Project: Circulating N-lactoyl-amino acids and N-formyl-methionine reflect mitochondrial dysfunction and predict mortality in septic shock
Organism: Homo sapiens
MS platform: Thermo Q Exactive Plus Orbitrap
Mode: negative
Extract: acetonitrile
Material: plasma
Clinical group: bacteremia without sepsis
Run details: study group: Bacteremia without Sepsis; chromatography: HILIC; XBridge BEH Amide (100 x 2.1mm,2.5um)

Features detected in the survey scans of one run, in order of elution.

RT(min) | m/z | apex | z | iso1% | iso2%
3.18 | 158.021 | 7.4e4 | - | - | -
3.18 | 495.297 | 7.1e4 | - | - | -
3.18 | 182.032 | 6.3e4 | - | - | -
3.18 | 158.871 | 5.6e4 | - | - | -
3.18 | 281.107 | 5.1e4 | - | - | -
3.18 | 400.102 | 4.0e4 | - | - | -
3.18 | 94.005 | 2.9e4 | - | - | -
3.20 | 524.101 | 3.9e5 | 1 | 24 | 38
3.20 | 172.008 | 3.2e5 | - | - | -
3.20 | 154.881 | 2.9e5 | - | - | -
3.20 | 439.165 | 2.8e5 | 1 | 22 | -
3.20 | 328.162 | 2.2e5 | 2 | 42 | -
3.20 | 476.183 | 1.9e5 | 1 | 35 | -
3.20 | 581.241 | 1.5e5 | 1 | 43 | -
3.20 | 329.153 | 1.2e5 | - | - | -
3.20 | 136.028 | 1.1e5 | - | - | -
3.20 | 134.047 | 1.1e5 | - | - | -
3.20 | 430.114 | 1.1e5 | - | - | -
3.20 | 194.906 | 9.0e4 | - | - | -
3.20 | 123.902 | 8.2e4 | - | - | -
3.20 | 166.861 | 8.1e4 | - | - | -
3.20 | 152.035 | 7.4e4 | - | - | -
3.20 | 449.145 | 7.3e4 | - | - | -
3.20 | 122.976 | 7.2e4 | - | - | -
3.20 | 342.078 | 6.9e4 | - | - | -
3.20 | 159.030 | 5.8e4 | - | - | -
3.20 | 346.728 | 5.7e4 | - | - | -
3.20 | 528.089 | 5.6e4 | - | - | -
3.20 | 400.692 | 5.4e4 | - | - | -
3.20 | 204.030 | 5.0e4 | - | - | -
3.20 | 246.044 | 4.9e4 | - | - | -
3.20 | 442.142 | 4.7e4 | - | - | -
3.20 | 387.166 | 4.4e4 | - | - | -
3.20 | 70.261 | 4.0e4 | - | - | -
3.20 | 128.999 | 3.7e4 | - | - | -
3.22 | 532.151 | 4.1e5 | 1 | 30 | -
3.22 | 266.804 | 3.8e5 | - | - | -
3.22 | 280.036 | 3.7e5 | - | - | -
3.22 | 144.045 | 2.7e5 | - | - | -
3.22 | 110.025 | 2.0e5 | - | - | -
3.22 | 294.994 | 1.9e5 | - | - | -
3.22 | 202.072 | 1.5e5 | - | - | -
3.22 | 188.093 | 1.4e5 | - | - | -
3.22 | 296.617 | 1.4e5 | 2 | 26 | -
3.22 | 236.057 | 1.2e5 | - | - | -
3.22 | 167.837 | 1.2e5 | - | - | -
3.22 | 580.313 | 1.2e5 | - | - | -
3.22 | 282.034 | 1.2e5 | - | - | -
3.22 | 398.105 | 1.1e5 | - | - | -
3.22 | 281.020 | 1.1e5 | - | - | -
3.22 | 568.128 | 1.1e5 | - | - | -
3.22 | 226.816 | 9.4e4 | - | - | -
3.22 | 281.024 | 8.9e4 | - | - | -
3.22 | 384.719 | 8.5e4 | - | - | -
3.22 | 211.098 | 8.2e4 | - | - | -
3.22 | 488.193 | 7.3e4 | - | - | -
3.22 | 168.858 | 7.1e4 | - | - | -
3.22 | 182.028 | 7.0e4 | - | - | -
3.22 | 315.136 | 6.8e4 | - | - | -
3.22 | 402.689 | 6.8e4 | - | - | -
3.22 | 135.971 | 6.6e4 | - | - | -
3.22 | 216.025 | 6.5e4 | - | - | -
3.22 | 344.157 | 6.3e4 | - | - | -
3.22 | 388.713 | 6.1e4 | - | - | -
3.22 | 140.035 | 5.9e4 | - | - | -
3.22 | 288.770 | 5.7e4 | - | - | -
3.22 | 153.031 | 5.7e4 | - | - | -
3.22 | 239.040 | 5.6e4 | - | - | -
3.22 | 145.014 | 5.4e4 | - | - | -
3.22 | 361.151 | 5.4e4 | - | - | -
3.22 | 465.249 | 5.2e4 | - | - | -
3.22 | 484.284 | 5.2e4 | - | - | -
3.22 | 228.813 | 4.7e4 | - | - | -
3.22 | 82.030 | 4.6e4 | - | - | -
3.22 | 293.998 | 4.5e4 | - | - | -
3.22 | 303.068 | 4.2e4 | - | - | -
3.24 | 268.801 | 6.6e5 | - | - | -
3.24 | 270.798 | 4.8e5 | - | - | -
3.24 | 108.902 | 4.3e5 | - | - | -
3.24 | 309.102 | 4.1e5 | 1 | 15 | -
3.24 | 210.842 | 4.0e5 | - | - | -
3.24 | 526.248 | 3.8e5 | 1 | 31 | -
3.24 | 98.967 | 3.7e5 | - | - | -
3.24 | 262.620 | 3.5e5 | 2 | 29 | -
3.24 | 219.037 | 3.0e5 | - | - | -
3.24 | 135.895 | 2.8e5 | - | - | -
3.24 | 208.845 | 2.8e5 | - | - | -
3.24 | 193.062 | 2.5e5 | - | - | -
3.24 | 293.176 | 2.2e5 | 1 | 19 | -
3.24 | 284.775 | 2.1e5 | - | - | -
3.24 | 212.840 | 2.0e5 | - | - | -
3.24 | 214.028 | 1.9e5 | - | - | -
3.24 | 286.772 | 1.8e5 | - | - | -
3.24 | 257.078 | 1.8e5 | - | - | -
3.24 | 245.139 | 1.5e5 | - | - | -
3.24 | 371.105 | 1.5e5 | - | - | -
3.24 | 132.900 | 1.4e5 | - | - | -
3.24 | 272.795 | 1.4e5 | - | - | -
3.24 | 267.135 | 1.4e5 | - | - | -
3.24 | 383.013 | 1.3e5 | - | - | -
3.24 | 186.041 | 1.3e5 | - | - | -
3.24 | 275.037 | 1.3e5 | - | - | -
3.24 | 281.115 | 1.3e5 | - | - | -
3.24 | 324.762 | 1.2e5 | - | - | -
3.24 | 249.125 | 1.1e5 | - | - | -
3.24 | 271.041 | 1.1e5 | - | - | -
3.24 | 249.088 | 1.0e5 | - | - | -
3.24 | 313.120 | 1.0e5 | - | - | -
3.24 | 170.833 | 9.9e4 | - | - | -
3.24 | 137.892 | 9.8e4 | - | - | -
3.24 | 300.068 | 9.3e4 | - | - | -
3.24 | 200.057 | 9.0e4 | - | - | -
3.24 | 221.035 | 8.8e4 | - | - | -
3.24 | 386.716 | 7.8e4 | - | - | -
3.24 | 257.043 | 7.8e4 | - | - | -
3.24 | 301.051 | 7.5e4 | - | - | -
3.24 | 138.056 | 7.5e4 | - | - | -
3.24 | 214.837 | 7.4e4 | - | - | -
3.24 | 186.077 | 7.1e4 | - | - | -
3.24 | 419.135 | 6.9e4 | - | - | -
3.24 | 181.131 | 6.8e4 | - | - | -
3.24 | 281.192 | 6.7e4 | - | - | -
3.24 | 215.033 | 6.4e4 | - | - | -
3.24 | 444.674 | 6.0e4 | - | - | -
3.24 | 570.125 | 6.0e4 | - | - | -
3.24 | 172.830 | 5.8e4 | - | - | -
3.24 | 350.034 | 5.7e4 | - | - | -
3.24 | 277.033 | 5.6e4 | - | - | -
3.24 | 167.108 | 5.6e4 | - | - | -
3.24 | 211.061 | 5.6e4 | - | - | -
3.24 | 442.677 | 5.4e4 | - | - | -
3.24 | 271.192 | 5.2e4 | - | - | -
3.24 | 382.722 | 5.2e4 | - | - | -
3.24 | 373.102 | 5.1e4 | - | - | -
3.24 | 460.648 | 4.8e4 | - | - | -
3.24 | 279.615 | 4.7e4 | - | - | -
3.24 | 252.979 | 4.5e4 | - | - | -
3.24 | 446.671 | 4.5e4 | - | - | -
3.24 | 147.030 | 4.5e4 | - | - | -
3.24 | 340.737 | 4.3e4 | - | - | -
3.24 | 92.958 | 4.2e4 | - | - | -
3.24 | 316.045 | 3.9e4 | - | - | -
3.24 | 462.645 | 3.8e4 | - | - | -
3.24 | 259.040 | 3.5e4 | - | - | -
3.24 | 283.192 | 3.3e4 | - | - | -
3.24 | 314.084 | 3.3e4 | - | - | -
3.24 | 155.046 | 3.2e4 | - | - | -
3.24 | 149.987 | 3.2e4 | - | - | -
3.24 | 510.253 | 3.2e4 | - | - | -
3.26 | 113.049 | 3.1e5 | - | - | -
3.26 | 217.027 | 2.9e5 | - | - | -
3.26 | 257.151 | 2.8e5 | 1 | 14 | -
3.26 | 328.757 | 2.4e5 | - | - | -
3.26 | 326.760 | 2.2e5 | - | - | -
3.26 | 134.061 | 1.7e5 | - | - | -
3.26 | 261.088 | 1.5e5 | - | - | -
3.26 | 514.302 | 1.4e5 | - | - | -
3.26 | 282.778 | 1.3e5 | - | - | -
3.26 | 219.025 | 1.3e5 | - | - | -
3.26 | 222.968 | 1.3e5 | - | - | -
3.26 | 344.730 | 1.2e5 | - | - | -
3.26 | 342.734 | 1.1e5 | - | - | -
3.26 | 221.030 | 1.0e5 | - | - | -
3.26 | 639.307 | 1.0e5 | - | - | -
3.26 | 397.151 | 9.8e4 | - | - | -
3.26 | 258.992 | 9.8e4 | - | - | -
3.26 | 204.067 | 7.9e4 | - | - | -
3.26 | 243.028 | 7.8e4 | - | - | -
3.26 | 224.819 | 7.4e4 | - | - | -
3.26 | 217.066 | 7.3e4 | - | - | -
3.26 | 330.754 | 7.2e4 | - | - | -
3.26 | 315.164 | 6.9e4 | - | - | -
3.26 | 291.075 | 6.7e4 | - | - | -
3.26 | 262.060 | 6.5e4 | - | - | -
3.26 | 110.036 | 6.2e4 | - | - | -
3.26 | 273.057 | 6.0e4 | - | - | -
3.26 | 197.032 | 5.8e4 | - | - | -
3.26 | 353.161 | 5.7e4 | - | - | -
3.26 | 94.030 | 5.5e4 | - | - | -
3.26 | 269.176 | 5.4e4 | - | - | -
3.26 | 148.088 | 5.2e4 | - | - | -
3.26 | 327.067 | 4.9e4 | - | - | -
3.26 | 181.062 | 4.6e4 | - | - | -
3.26 | 208.062 | 4.1e4 | - | - | -
3.26 | 458.651 | 4.0e4 | - | - | -
3.26 | 122.036 | 4.0e4 | - | - | -
3.26 | 132.020 | 3.6e4 | - | - | -
3.26 | 233.155 | 3.3e4 | - | - | -
3.26 | 144.030 | 3.1e4 | - | - | -
3.28 | 216.124 | 1.0e5 | - | - | -
3.28 | 302.065 | 9.4e4 | - | - | -
3.28 | 173.057 | 9.3e4 | - | - | -
3.28 | 171.831 | 7.7e4 | - | - | -
3.28 | 168.836 | 7.0e4 | - | - | -
3.28 | 151.022 | 6.2e4 | - | - | -
3.28 | 363.076 | 6.1e4 | - | - | -
3.28 | 277.096 | 5.3e4 | - | - | -
3.28 | 221.971 | 4.5e4 | - | - | -
3.30 | 190.054 | 7.1e5 | - | - | -
3.30 | 299.046 | 4.0e5 | - | - | -
3.30 | 195.103 | 3.1e5 | 1 | 13 | -
3.30 | 174.964 | 2.6e5 | - | - | -
3.30 | 110.899 | 2.4e5 | - | - | -
3.30 | 147.066 | 2.3e5 | - | - | -
3.30 | 158.939 | 1.9e5 | - | - | -
3.30 | 112.012 | 1.5e5 | - | - | -
3.30 | 255.056 | 1.4e5 | - | - | -
3.30 | 149.025 | 1.4e5 | - | - | -
3.30 | 166.835 | 1.2e5 | - | - | -
3.30 | 172.098 | 1.0e5 | - | - | -
3.30 | 161.009 | 9.4e4 | - | - | -
3.30 | 134.038 | 7.8e4 | - | - | -
3.30 | 292.071 | 7.0e4 | - | - | -
3.30 | 350.175 | 6.6e4 | - | - | -
3.30 | 173.968 | 6.5e4 | - | - | -
3.30 | 168.832 | 6.0e4 | - | - | -
3.30 | 107.050 | 5.6e4 | - | - | -
3.30 | 257.176 | 5.0e4 | - | - | -
3.30 | 241.031 | 4.9e4 | - | - | -
3.30 | 112.896 | 4.2e4 | - | - | -
3.30 | 202.961 | 4.2e4 | - | - | -
3.30 | 132.954 | 3.8e4 | - | - | -
3.30 | 112.015 | 3.6e4 | - | - | -
3.30 | 193.036 | 3.1e4 | - | - | -
3.32 | 315.042 | 3.7e5 | - | - | -
3.32 | 220.971 | 3.7e5 | - | - | -
3.32 | 162.843 | 3.4e5 | - | - | -
3.32 | 163.040 | 3.3e5 | - | - | -
3.32 | 135.045 | 3.1e5 | - | - | -
3.32 | 164.840 | 2.7e5 | - | - | -
3.32 | 200.035 | 2.0e5 | - | - | -
3.32 | 383.135 | 2.0e5 | - | - | -
3.32 | 343.995 | 1.5e5 | - | - | -
3.32 | 197.046 | 1.4e5 | - | - | -
3.32 | 278.975 | 1.1e5 | - | - | -
3.32 | 277.119 | 9.8e4 | - | - | -
3.32 | 291.084 | 9.6e4 | - | - | -
3.32 | 385.151 | 9.5e4 | - | - | -
3.32 | 175.001 | 8.4e4 | - | - | -
3.32 | 134.865 | 8.3e4 | - | - | -
3.32 | 200.986 | 6.7e4 | - | - | -
3.32 | 509.275 | 5.8e4 | - | - | -
3.32 | 119.050 | 5.8e4 | - | - | -
3.32 | 184.005 | 5.4e4 | - | - | -
3.32 | 334.118 | 5.1e4 | - | - | -
3.32 | 178.034 | 5.0e4 | - | - | -
3.32 | 233.935 | 3.5e4 | - | - | -
3.32 | 279.087 | 3.3e4 | - | - | -
3.34 | 252.942 | 6.1e5 | - | - | -
3.34 | 528.264 | 5.8e5 | 1 | 29 | -
3.34 | 276.978 | 3.0e5 | - | - | -
3.34 | 312.909 | 2.8e5 | 1 | 26 | 47
3.34 | 254.939 | 2.5e5 | - | - | -
3.34 | 234.931 | 1.5e5 | - | - | -
3.34 | 277.090 | 1.1e5 | - | - | -
3.34 | 166.984 | 1.1e5 | - | - | -
3.34 | 220.062 | 1.0e5 | - | - | -
3.34 | 336.101 | 9.0e4 | - | - | -
3.34 | 209.934 | 9.0e4 | - | - | -
3.34 | 199.038 | 8.2e4 | - | - | -
3.34 | 275.982 | 6.5e4 | - | - | -
3.34 | 202.032 | 5.8e4 | - | - | -
3.34 | 222.991 | 4.8e4 | - | - | -
3.34 | 92.931 | 4.5e4 | - | - | -
3.34 | 277.978 | 4.4e4 | - | - | -
3.36 | 330.919 | 5.9e5 | 1 | 24 | 44
3.36 | 197.808 | 4.9e5 | - | - | -
3.36 | 195.811 | 3.5e5 | - | - | -
3.36 | 210.932 | 3.2e5 | - | - | -
3.36 | 199.805 | 2.5e5 | - | - | -
3.36 | 516.156 | 2.1e5 | - | - | -
3.36 | 552.133 | 2.0e5 | - | - | -
3.36 | 286.912 | 1.4e5 | - | - | -
3.36 | 329.923 | 1.2e5 | - | - | -
3.36 | 172.958 | 1.0e5 | - | - | -
3.36 | 250.982 | 9.8e4 | - | - | -
3.36 | 232.925 | 9.8e4 | - | - | -
3.36 | 311.912 | 6.5e4 | - | - | -
3.36 | 367.055 | 5.8e4 | - | - | -
3.36 | 236.928 | 5.8e4 | - | - | -
3.36 | 165.837 | 5.6e4 | - | - | -
3.36 | 96.960 | 4.7e4 | - | - | -
3.36 | 356.916 | 4.4e4 | - | - | -
3.36 | 348.090 | 4.3e4 | - | - | -
3.36 | 161.842 | 4.1e4 | - | - | -
3.36 | 336.899 | 3.0e4 | - | - | -
3.38 | 258.921 | 3.5e5 | - | - | -
3.38 | 346.093 | 1.5e5 | - | - | -
3.38 | 276.932 | 1.4e5 | - | - | -
3.38 | 310.116 | 1.3e5 | - | - | -
3.38 | 259.921 | 6.3e4 | - | - | -
3.38 | 260.918 | 4.0e4 | - | - | -
3.40 | 380.906 | 3.5e4 | - | - | -
3.40 | 275.936 | 3.1e4 | - | - | -
3.42 | 245.078 | 2.3e5 | - | - | -
3.42 | 257.925 | 7.2e4 | - | - | -
3.44 | 385.028 | 3.8e4 | - | - | -
3.46 | 157.037 | 6.8e5 | 1 | 6 | -
3.46 | 185.022 | 2.0e5 | - | - | -
3.46 | 337.168 | 1.4e5 | 2 | 35 | -
3.46 | 114.031 | 7.6e4 | - | - | -
3.46 | 187.019 | 6.3e4 | - | - | -
3.46 | 253.019 | 6.0e4 | - | - | -
3.46 | 193.013 | 4.6e4 | - | - | -
3.48 | 305.055 | 6.8e5 | 1 | 11 | 32
3.48 | 137.036 | 1.1e5 | - | - | -
3.48 | 97.005 | 4.2e4 | - | - | -
3.48 | 300.113 | 4.0e4 | - | - | -
3.48 | 162.042 | 3.2e4 | - | - | -
3.50 | 293.055 | 6.2e4 | - | - | -
3.50 | 301.121 | 4.4e4 | - | - | -
3.52 | 331.684 | 3.5e4 | - | - | -
3.54 | 619.289 | 4.4e5 | 1 | 33 | 8
3.54 | 98.949 | 1.7e5 | - | - | -
3.54 | 151.040 | 1.0e5 | - | - | -
3.54 | 599.321 | 9.2e4 | - | - | -
3.54 | 217.012 | 8.8e4 | - | - | -
3.54 | 356.175 | 8.3e4 | 2 | 32 | -
3.54 | 217.062 | 6.3e4 | - | - | -
3.54 | 100.946 | 5.4e4 | - | - | -
3.56 | 215.015 | 2.7e5 | - | - | -
3.56 | 199.954 | 1.2e5 | - | - | -
3.56 | 597.306 | 5.3e4 | - | - | -
3.56 | 332.077 | 4.4e4 | - | - | -
3.56 | 502.141 | 3.9e4 | - | - | -
3.59 | 595.289 | 2.4e5 | 1 | 26 | -
3.59 | 324.676 | 5.3e4 | - | - | -
3.59 | 330.676 | 4.1e4 | 2 | 44 | -
3.61 | 176.039 | 6.0e5 | - | - | -
3.61 | 197.958 | 2.2e5 | - | - | -
3.61 | 180.053 | 1.3e5 | - | - | -
3.61 | 303.082 | 1.0e5 | - | - | -
3.63 | 526.248 | 5.3e5 | 1 | 29 | -
3.63 | 595.349 | 6.2e4 | - | - | -
3.63 | 352.155 | 5.8e4 | - | - | -
3.63 | 138.988 | 5.2e4 | - | - | -
3.65 | 139.985 | 2.3e5 | - | - | -
3.65 | 167.021 | 1.8e5 | - | - | -
3.65 | 264.626 | 1.4e5 | - | - | -
3.65 | 317.668 | 6.8e4 | - | - | -
3.65 | 550.246 | 5.5e4 | - | - | -
3.65 | 128.892 | 5.2e4 | - | - | -
3.65 | 384.186 | 5.1e4 | - | - | -
3.65 | 302.928 | 4.7e4 | - | - | -
3.65 | 330.482 | 3.6e4 | - | - | -
3.65 | 196.843 | 3.5e4 | - | - | -
3.65 | 244.041 | 2.9e4 | - | - | -
3.67 | 160.842 | 6.7e5 | - | - | -
3.67 | 162.839 | 6.6e5 | - | - | -
3.67 | 164.836 | 1.8e5 | - | - | -
3.67 | 195.811 | 1.7e5 | - | - | -
3.67 | 199.805 | 1.0e5 | - | - | -
3.67 | 167.035 | 9.7e4 | - | - | -
3.67 | 425.157 | 8.6e4 | - | - | -
3.67 | 323.668 | 7.4e4 | 2 | 42 | -
3.67 | 200.951 | 7.0e4 | - | - | -
3.67 | 242.961 | 6.6e4 | - | - | -
3.67 | 350.088 | 6.4e4 | - | - | -
3.67 | 252.088 | 5.2e4 | - | - | -
3.67 | 261.631 | 4.6e4 | - | - | -
3.67 | 281.617 | 4.2e4 | - | - | -
3.67 | 258.976 | 3.1e4 | - | - | -
3.69 | 72.943 | 6.0e5 | - | - | -
3.69 | 611.380 | 5.8e5 | 1 | 34 | 8
3.69 | 145.062 | 5.7e5 | - | - | -
3.69 | 140.976 | 3.7e5 | - | - | -
3.69 | 87.973 | 2.9e5 | - | - | -
3.69 | 299.081 | 2.1e5 | - | - | -
3.69 | 89.970 | 2.0e5 | - | - | -
3.69 | 195.976 | 1.8e5 | - | - | -
3.69 | 288.779 | 1.8e5 | - | - | -
3.69 | 296.617 | 1.6e5 | 2 | 32 | -
3.69 | 193.979 | 1.4e5 | - | - | -
3.69 | 144.970 | 1.3e5 | - | - | -
3.69 | 134.013 | 1.0e5 | - | - | -
3.69 | 123.949 | 9.6e4 | - | - | -
3.69 | 125.946 | 9.3e4 | - | - | -
3.69 | 127.051 | 7.8e4 | - | - | -
3.69 | 106.923 | 6.5e4 | - | - | -
3.69 | 98.036 | 6.5e4 | - | - | -
3.69 | 159.103 | 4.7e4 | - | - | -
3.69 | 696.664 | 3.4e4 | - | - | -
3.69 | 354.986 | 3.1e4 | - | - | -
3.69 | 197.068 | 3.1e4 | - | - | -
3.71 | 102.020 | 6.8e5 | 1 | 9 | -
3.71 | 70.946 | 6.0e5 | - | - | -
3.71 | 337.168 | 4.7e5 | 2 | 51 | -
3.71 | 117.019 | 4.6e5 | - | - | -
3.71 | 112.999 | 4.1e5 | 1 | 9 | 10
3.71 | 142.973 | 3.8e5 | - | - | -
3.71 | 336.160 | 3.5e5 | 2 | 38 | -
3.71 | 126.031 | 1.8e5 | - | - | -
3.71 | 127.015 | 1.7e5 | - | - | -
3.71 | 481.245 | 1.6e5 | - | - | -
3.71 | 144.992 | 1.2e5 | - | - | -
3.71 | 99.926 | 1.2e5 | - | - | -
3.71 | 348.676 | 9.6e4 | - | - | -
3.71 | 279.233 | 9.4e4 | - | - | -
3.71 | 197.973 | 8.9e4 | - | - | -
3.71 | 187.098 | 7.4e4 | - | - | -
